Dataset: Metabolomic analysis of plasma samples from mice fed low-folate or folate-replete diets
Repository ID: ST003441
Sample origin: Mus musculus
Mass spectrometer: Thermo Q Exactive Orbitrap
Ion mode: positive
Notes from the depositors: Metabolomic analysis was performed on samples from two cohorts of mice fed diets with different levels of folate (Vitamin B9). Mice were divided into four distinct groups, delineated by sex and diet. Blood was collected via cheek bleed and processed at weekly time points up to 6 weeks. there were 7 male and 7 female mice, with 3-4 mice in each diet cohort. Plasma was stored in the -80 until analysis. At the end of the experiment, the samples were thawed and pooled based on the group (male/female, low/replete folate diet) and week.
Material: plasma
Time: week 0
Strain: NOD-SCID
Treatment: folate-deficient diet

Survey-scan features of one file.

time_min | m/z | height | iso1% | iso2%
7.24 | 834.816 | 1.0e6 | - | -
7.24 | 118.091 | 9.2e5 | 14 | 53
7.24 | 118.120 | 5.2e5 | - | -
7.24 | 212.176 | 3.8e5 | - | -
7.24 | 835.216 | 3.8e5 | - | -
7.24 | 96.081 | 3.7e5 | - | -
7.24 | 772.583 | 2.4e5 | 54 | -
7.24 | 80.049 | 2.1e5 | - | -
7.24 | 422.183 | 1.9e5 | - | -
7.24 | 241.105 | 1.9e5 | - | -
7.24 | 240.142 | 1.8e5 | - | -
7.24 | 212.112 | 1.8e5 | - | -
7.24 | 118.072 | 1.8e5 | - | -
7.24 | 72.097 | 1.7e5 | - | -
7.24 | 524.371 | 1.5e5 | - | -
7.24 | 400.207 | 1.1e5 | - | -
7.24 | 212.060 | 1.1e5 | - | -
7.25 | 927.462 | 1.5e6 | - | -
7.25 | 927.574 | 1.4e6 | - | -
7.25 | 834.716 | 1.3e6 | - | -
7.25 | 834.516 | 9.7e5 | 67 | -
7.25 | 159.113 | 5.3e5 | - | -
7.25 | 273.041 | 3.8e5 | - | -
7.25 | 872.849 | 2.7e5 | - | -
7.25 | 836.608 | 2.1e5 | - | -
7.25 | 73.078 | 1.7e5 | - | -
7.25 | 76.088 | 1.5e5 | - | -
7.25 | 814.626 | 1.4e5 | - | -
7.25 | 155.082 | 1.2e5 | - | -
7.27 | 126.103 | 9.5e5 | - | -
7.27 | 834.613 | 8.6e5 | - | -
7.27 | 175.023 | 6.9e5 | - | -
7.27 | 892.860 | 5.8e5 | - | -
7.27 | 245.149 | 4.8e5 | - | -
7.27 | 893.432 | 4.3e5 | - | -
7.27 | 835.116 | 3.7e5 | - | -
7.27 | 109.076 | 2.4e5 | - | -
7.27 | 615.183 | 2.3e5 | - | -
7.27 | 192.074 | 2.0e5 | - | -
7.27 | 631.122 | 2.0e5 | - | -
7.27 | 396.195 | 1.4e5 | - | -
7.27 | 196.064 | 1.3e5 | - | -
7.27 | 222.109 | 1.3e5 | - | -
7.29 | 239.139 | 1.3e6 | - | -
7.29 | 893.290 | 5.2e5 | - | -
7.29 | 927.795 | 4.3e5 | - | -
7.29 | 153.041 | 2.0e5 | - | -
7.29 | 170.083 | 1.6e5 | - | -
7.29 | 170.033 | 1.5e5 | - | -
7.29 | 438.226 | 1.2e5 | - | -
7.29 | 501.300 | 1.2e5 | - | -
7.31 | 834.917 | 1.0e6 | - | -
7.31 | 893.003 | 7.0e5 | - | -
7.31 | 187.108 | 4.7e5 | - | -
7.31 | 872.991 | 3.5e5 | - | -
7.31 | 343.063 | 2.0e5 | - | -
7.31 | 81.033 | 1.4e5 | - | -
7.33 | 927.685 | 7.5e5 | - | -
7.33 | 306.080 | 6.9e5 | - | -
7.33 | 284.099 | 6.4e5 | - | -
7.33 | 197.129 | 6.2e5 | - | -
7.33 | 971.251 | 2.6e5 | - | -
7.33 | 197.053 | 2.2e5 | - | -
7.33 | 138.973 | 1.8e5 | - | -
7.33 | 876.995 | 1.8e5 | - | -
7.33 | 873.707 | 1.5e5 | - | -
7.33 | 222.097 | 1.3e5 | - | -
7.33 | 247.129 | 1.2e5 | - | -
7.33 | 146.081 | 1.1e5 | - | -
7.35 | 127.050 | 1.2e6 | - | -
7.35 | 152.057 | 1.1e6 | - | -
7.35 | 175.071 | 3.7e5 | - | -
7.35 | 158.045 | 2.9e5 | - | -
7.35 | 322.054 | 2.8e5 | - | -
7.35 | 81.045 | 2.4e5 | - | -
7.35 | 892.717 | 2.3e5 | - | -
7.35 | 138.055 | 2.1e5 | - | -
7.35 | 758.741 | 1.8e5 | - | -
7.35 | 966.802 | 1.6e5 | - | -
7.35 | 130.050 | 1.3e5 | - | -
7.35 | 149.060 | 1.2e5 | - | -
7.37 | 893.146 | 7.0e5 | - | -
7.37 | 304.175 | 2.3e5 | - | -
7.37 | 145.050 | 2.3e5 | - | -
7.37 | 259.165 | 1.4e5 | - | -
7.39 | 116.066 | 9.9e5 | - | -
7.39 | 117.068 | 5.5e5 | - | -
7.39 | 873.277 | 4.6e5 | - | -
7.39 | 217.118 | 2.5e5 | - | -
7.39 | 321.081 | 2.0e5 | - | -
7.39 | 783.380 | 1.8e5 | - | -
7.39 | 759.197 | 1.6e5 | - | -
7.39 | 332.145 | 1.4e5 | - | -
7.39 | 198.974 | 1.3e5 | - | -
7.39 | 963.915 | 1.1e5 | - | -
7.41 | 927.129 | 1.4e6 | - | -
7.41 | 155.010 | 3.6e5 | - | -
7.41 | 215.139 | 2.2e5 | - | -
7.41 | 729.243 | 2.1e5 | - | -
7.43 | 122.080 | 5.3e5 | - | -
7.43 | 157.097 | 3.9e5 | - | -
7.43 | 873.565 | 2.7e5 | - | -
7.43 | 122.090 | 2.1e5 | - | -
7.43 | 272.150 | 1.6e5 | - | -
7.43 | 895.291 | 1.3e5 | - | -
7.43 | 81.247 | 1.2e5 | - | -
7.43 | 167.082 | 1.1e5 | - | -
7.45 | 327.158 | 1.3e6 | 14 | -
7.45 | 160.035 | 6.4e5 | - | -
7.45 | 116.077 | 3.9e5 | - | -
7.45 | 738.255 | 3.1e5 | - | -
7.45 | 122.049 | 3.0e5 | - | -
7.45 | 221.017 | 3.0e5 | - | -
7.45 | 116.080 | 2.5e5 | - | -
7.45 | 498.281 | 2.4e5 | - | -
7.45 | 163.111 | 1.9e5 | - | -
7.45 | 958.581 | 1.5e5 | - | -
7.45 | 278.123 | 1.2e5 | - | -
7.45 | 960.577 | 1.2e5 | - | -
7.47 | 219.019 | 7.3e5 | - | -
7.47 | 138.053 | 5.6e5 | - | -
7.47 | 371.122 | 1.8e5 | - | -
7.47 | 166.048 | 1.8e5 | - | -
7.47 | 221.092 | 1.5e5 | - | -
7.47 | 81.248 | 1.4e5 | - | -
7.47 | 154.026 | 1.3e5 | - | -
7.49 | 963.468 | 3.7e5 | - | -
7.49 | 927.907 | 3.7e5 | - | -
7.49 | 194.048 | 2.6e5 | - | -
7.49 | 966.688 | 2.6e5 | 107 | -
7.49 | 231.134 | 2.0e5 | - | -
7.49 | 225.033 | 1.9e5 | - | -
7.49 | 971.360 | 1.7e5 | - | -
7.49 | 241.129 | 1.2e5 | - | -
7.51 | 737.253 | 8.5e5 | - | -
7.51 | 968.139 | 8.0e5 | - | -
7.51 | 783.630 | 4.4e5 | - | -
7.51 | 121.087 | 4.1e5 | - | -
7.51 | 781.627 | 1.8e5 | - | -
7.51 | 74.072 | 1.8e5 | - | -
7.51 | 203.139 | 1.6e5 | - | -
7.51 | 205.003 | 1.3e5 | - | -
7.51 | 326.843 | 1.2e5 | - | -
7.51 | 144.985 | 1.2e5 | - | -
7.53 | 333.172 | 3.6e5 | - | -
7.53 | 116.085 | 2.8e5 | - | -
7.53 | 963.582 | 2.8e5 | - | -
7.53 | 116.057 | 2.7e5 | - | -
7.53 | 227.079 | 2.2e5 | - | -
7.53 | 194.102 | 1.7e5 | - | -
7.53 | 874.431 | 1.3e5 | - | -
7.55 | 158.092 | 5.6e5 | - | -
7.55 | 784.007 | 4.1e5 | - | -
7.55 | 966.913 | 3.9e5 | - | -
7.55 | 835.118 | 3.4e5 | - | -
7.55 | 969.917 | 2.5e5 | - | -
7.55 | 872.325 | 2.3e5 | - | -
7.55 | 792.934 | 1.8e5 | - | -
7.55 | 870.424 | 1.7e5 | - | -
7.57 | 241.154 | 5.6e5 | - | -
7.57 | 224.113 | 2.9e5 | - | -
7.57 | 487.301 | 2.2e5 | - | -
7.57 | 74.060 | 1.2e5 | - | -
7.59 | 211.105 | 8.9e5 | - | -
7.59 | 211.094 | 3.5e5 | - | -
7.59 | 84.081 | 3.2e5 | - | -
7.59 | 969.363 | 2.3e5 | - | -
7.59 | 230.113 | 1.9e5 | - | -
7.59 | 188.103 | 1.8e5 | - | -
7.61 | 143.118 | 2.2e5 | - | -
7.61 | 107.620 | 1.3e5 | - | -
7.61 | 107.607 | 1.3e5 | - | -
7.63 | 213.123 | 4.5e5 | - | -
7.63 | 141.066 | 3.0e5 | - | -
7.63 | 783.381 | 2.9e5 | - | -
7.63 | 113.034 | 2.1e5 | - | -
7.63 | 960.800 | 1.8e5 | - | -
7.63 | 297.144 | 1.3e5 | - | -
7.65 | 122.081 | 7.5e5 | - | -
7.65 | 126.091 | 4.1e5 | - | -
7.65 | 243.145 | 3.7e5 | - | -
7.65 | 784.133 | 3.1e5 | - | -
7.65 | 175.058 | 2.6e5 | - | -
7.65 | 289.139 | 2.1e5 | - | -
7.65 | 971.362 | 1.5e5 | - | -
7.65 | 82.014 | 1.2e5 | - | -
7.67 | 871.727 | 9.3e5 | - | -
7.67 | 231.170 | 1.8e5 | - | -
7.67 | 229.191 | 1.7e5 | - | -
7.67 | 734.569 | 1.6e5 | - | -
7.67 | 81.045 | 1.2e5 | - | -
7.67 | 97.058 | 1.2e5 | - | -
7.67 | 107.644 | 1.1e5 | - | -
7.69 | 970.142 | 1.4e6 | - | -
7.69 | 969.029 | 1.4e6 | - | -
7.69 | 255.134 | 1.0e6 | 14 | -
7.69 | 797.249 | 9.7e5 | 50 | 16
7.69 | 783.506 | 6.0e5 | - | -
7.69 | 236.072 | 5.7e5 | - | -
7.69 | 807.276 | 4.4e5 | - | -
7.69 | 121.065 | 3.6e5 | - | -
7.69 | 182.074 | 3.0e5 | - | -
7.69 | 182.073 | 2.9e5 | - | -
7.69 | 182.091 | 2.6e5 | - | -
7.69 | 864.422 | 2.6e5 | - | -
7.69 | 215.175 | 2.4e5 | - | -
7.69 | 437.133 | 1.9e5 | - | -
7.69 | 891.636 | 1.7e5 | - | -
7.69 | 182.016 | 1.6e5 | - | -
7.69 | 164.067 | 1.6e5 | - | -
7.69 | 155.071 | 1.4e5 | - | -
7.71 | 871.825 | 7.8e5 | - | -
7.71 | 891.336 | 2.9e5 | - | -
7.71 | 129.092 | 2.4e5 | - | -
7.71 | 241.116 | 2.2e5 | - | -
7.73 | 191.105 | 1.3e6 | - | -
7.73 | 969.139 | 1.0e6 | - | -
7.73 | 875.827 | 6.2e5 | - | -
7.73 | 212.103 | 6.1e5 | - | -
7.73 | 204.063 | 5.3e5 | - | -
7.73 | 173.081 | 5.1e5 | - | -
7.73 | 144.096 | 5.1e5 | - | -
7.73 | 212.013 | 3.2e5 | - | -
7.73 | 91.054 | 3.0e5 | - | -
7.73 | 95.049 | 2.6e5 | - | -
7.73 | 948.348 | 2.2e5 | - | -
7.73 | 967.244 | 1.6e5 | - | -
7.75 | 146.081 | 1.3e6 | - | -
7.75 | 226.045 | 7.4e5 | - | -
7.75 | 118.065 | 6.9e5 | - | -
7.75 | 871.624 | 5.8e5 | - | -
7.75 | 137.060 | 2.9e5 | - | -
7.75 | 304.150 | 2.7e5 | - | -
7.75 | 183.078 | 2.1e5 | - | -
7.75 | 129.064 | 2.1e5 | - | -
7.75 | 891.530 | 1.8e5 | - | -
7.77 | 972.255 | 8.5e5 | - | -
7.77 | 871.525 | 4.0e5 | - | -
7.77 | 873.027 | 3.1e5 | - | -
7.77 | 966.801 | 2.3e5 | - | -
7.77 | 97.058 | 1.8e5 | - | -
7.77 | 274.128 | 1.6e5 | - | -
7.77 | 193.095 | 1.5e5 | - | -
7.79 | 971.141 | 7.0e5 | - | -
7.79 | 783.882 | 6.0e5 | - | -
7.79 | 256.081 | 2.6e5 | - | -
7.79 | 877.529 | 1.9e5 | - | -
7.81 | 875.629 | 1.2e6 | - | -
7.81 | 970.029 | 7.4e5 | - | -
7.81 | 972.478 | 5.7e5 | - | -
7.81 | 124.039 | 3.3e5 | - | -
7.81 | 876.027 | 2.3e5 | - | -
7.81 | 97.080 | 1.5e5 | - | -
7.81 | 172.097 | 1.3e5 | - | -
7.82 | 783.757 | 4.6e5 | - | -
7.82 | 133.061 | 4.5e5 | - | -
7.82 | 872.527 | 2.7e5 | - | -
7.82 | 147.076 | 1.7e5 | - | -
7.82 | 205.086 | 1.5e5 | - | -
7.82 | 212.112 | 1.4e5 | - | -
7.84 | 794.390 | 8.9e5 | - | -
7.84 | 794.570 | 5.4e5 | - | -
7.84 | 180.069 | 5.2e5 | - | -
7.84 | 130.050 | 4.2e5 | - | -
7.84 | 964.139 | 2.9e5 | - | -
7.84 | 125.096 | 2.7e5 | - | -
7.84 | 90.055 | 2.4e5 | - | -
7.84 | 242.113 | 2.2e5 | - | -
7.86 | 874.130 | 8.3e5 | - | -
7.86 | 869.222 | 3.3e5 | - | -
7.86 | 134.081 | 2.9e5 | - | -
7.86 | 973.360 | 2.2e5 | - | -
7.86 | 84.044 | 2.1e5 | - | -
7.86 | 153.091 | 2.0e5 | - | -
7.86 | 199.097 | 1.7e5 | - | -
7.88 | 972.589 | 1.1e6 | - | -
7.88 | 794.208 | 1.0e6 | - | -
7.88 | 162.102 | 8.9e5 | - | -
7.88 | 239.089 | 4.7e5 | - | -
7.88 | 878.128 | 1.8e5 | - | -
7.88 | 549.223 | 1.7e5 | - | -
7.90 | 115.050 | 4.5e5 | - | -
7.90 | 331.161 | 3.8e5 | - | -
7.90 | 869.023 | 2.9e5 | - | -
7.90 | 115.087 | 2.5e5 | - | -
7.92 | 875.728 | 1.3e6 | - | -
7.92 | 794.025 | 9.9e5 | - | -
7.92 | 972.808 | 7.2e5 | - | -
7.92 | 875.927 | 6.3e5 | - | -
7.92 | 795.756 | 5.0e5 | - | -
7.92 | 868.922 | 2.8e5 | - | -
7.92 | 252.048 | 2.7e5 | - | -
7.92 | 236.186 | 2.4e5 | - | -
7.92 | 405.199 | 2.2e5 | - | -
7.92 | 796.389 | 1.9e5 | - | -
7.92 | 795.573 | 1.8e5 | - | -
7.94 | 794.299 | 1.1e6 | - | -
7.94 | 872.026 | 6.5e5 | - | -
7.94 | 973.250 | 4.1e5 | - | -
7.94 | 160.126 | 3.5e5 | - | -
7.94 | 794.664 | 3.4e5 | - | -
7.94 | 868.824 | 3.1e5 | - | -
7.94 | 423.182 | 2.9e5 | - | -
7.94 | 155.043 | 1.9e5 | - | -
7.96 | 972.143 | 1.1e6 | 36 | -
7.96 | 972.478 | 8.4e5 | 44 | -
7.96 | 972.919 | 5.4e5 | - | -
7.96 | 866.221 | 4.7e5 | - | -
7.96 | 872.226 | 4.3e5 | - | -
7.96 | 869.127 | 3.6e5 | - | -
7.96 | 103.039 | 3.4e5 | - | -
7.96 | 834.916 | 2.8e5 | - | -
7.96 | 85.028 | 2.6e5 | - | -
7.96 | 889.733 | 2.2e5 | - | -
7.96 | 97.036 | 1.8e5 | - | -
7.96 | 97.069 | 1.8e5 | - | -
7.96 | 97.047 | 1.7e5 | - | -
7.98 | 968.806 | 1.5e6 | - | -
7.98 | 971.030 | 1.3e6 | 41 | 37
7.98 | 871.925 | 1.0e6 | - | -
7.98 | 794.116 | 1.0e6 | - | -
7.98 | 972.367 | 8.5e5 | 97 | -
7.98 | 874.228 | 5.5e5 | - | -
7.98 | 102.091 | 4.8e5 | - | -
7.98 | 927.128 | 4.8e5 | - | -
7.98 | 324.845 | 3.9e5 | - | -
7.98 | 795.664 | 3.5e5 | - | -
7.98 | 866.025 | 3.4e5 | - | -
7.98 | 260.074 | 3.1e5 | - | -
7.98 | 969.361 | 3.0e5 | - | -
7.98 | 872.424 | 2.4e5 | - | -
7.98 | 97.080 | 1.6e5 | - | -
8.00 | 873.128 | 1.4e6 | - | -
8.00 | 794.481 | 6.0e5 | - | -
8.00 | 975.248 | 3.4e5 | - | -
8.00 | 971.359 | 2.8e5 | - | -
8.00 | 962.247 | 1.8e5 | - | -
8.00 | 316.085 | 1.6e5 | - | -
8.02 | 793.936 | 9.0e5 | - | -
8.02 | 872.128 | 5.7e5 | - | -
8.02 | 445.164 | 5.2e5 | - | -
8.02 | 128.953 | 3.6e5 | - | -
8.02 | 792.663 | 1.9e5 | - | -
8.04 | 874.028 | 1.3e6 | - | -
8.04 | 190.119 | 5.3e5 | - | -
8.04 | 969.917 | 3.1e5 | - | -
8.04 | 876.126 | 2.8e5 | - | -
8.04 | 301.082 | 2.6e5 | - | -
8.04 | 120.081 | 2.2e5 | - | -
8.04 | 834.814 | 2.2e5 | - | -
8.04 | 834.516 | 2.1e5 | - | -
8.04 | 396.915 | 1.8e5 | - | -
8.06 | 874.930 | 1.1e6 | - | -
8.06 | 315.082 | 8.7e5 | - | -
8.06 | 123.040 | 4.6e5 | - | -
8.06 | 775.389 | 3.4e5 | - | -
8.06 | 793.842 | 3.4e5 | - | -
8.06 | 868.928 | 2.1e5 | - | -
8.06 | 150.058 | 1.6e5 | - | -
8.08 | 129.066 | 8.4e5 | - | -
8.08 | 794.756 | 3.1e5 | - | -
8.08 | 228.123 | 2.3e5 | - | -
8.08 | 869.225 | 2.3e5 | - | -
8.08 | 877.928 | 1.9e5 | - | -
8.10 | 70.065 | 5.1e5 | - | -
8.10 | 790.274 | 2.5e5 | - | -
8.10 | 157.097 | 2.2e5 | - | -
8.10 | 156.102 | 1.6e5 | - | -
8.12 | 129.102 | 7.7e5 | - | -
8.12 | 158.081 | 4.1e5 | - | -
8.12 | 386.195 | 2.4e5 | - | -
8.12 | 874.427 | 1.8e5 | - | -
8.14 | 414.226 | 5.5e5 | 23 | -
8.14 | 213.063 | 5.1e5 | - | -
8.14 | 225.121 | 3.6e5 | - | -
8.14 | 796.027 | 2.7e5 | - | -
8.14 | 385.128 | 2.6e5 | - | -
8.14 | 834.715 | 2.1e5 | - | -
8.14 | 853.617 | 2.1e5 | - | -
8.14 | 344.134 | 1.7e5 | - | -
8.18 | 130.086 | 9.4e5 | - | -
8.18 | 140.107 | 3.2e5 | - | -
8.18 | 206.045 | 3.2e5 | - | -
8.18 | 176.105 | 2.9e5 | - | -
8.18 | 927.350 | 2.6e5 | - | -
8.18 | 219.071 | 2.2e5 | - | -
8.20 | 84.081 | 2.2e5 | - | -
8.20 | 775.309 | 1.9e5 | - | -
8.20 | 113.079 | 1.6e5 | - | -
8.20 | 86.096 | 1.5e5 | - | -
8.20 | 232.118 | 1.3e5 | - | -
8.22 | 365.173 | 2.1e5 | - | -
8.22 | 369.351 | 1.5e5 | - | -
8.22 | 142.134 | 1.3e5 | - | -
8.22 | 231.124 | 1.3e5 | - | -
8.24 | 244.129 | 8.6e5 | - | -
8.24 | 834.513 | 3.2e5 | - | -
8.24 | 74.024 | 2.5e5 | - | -
8.24 | 212.078 | 1.8e5 | - | -
8.24 | 205.097 | 1.3e5 | - | -
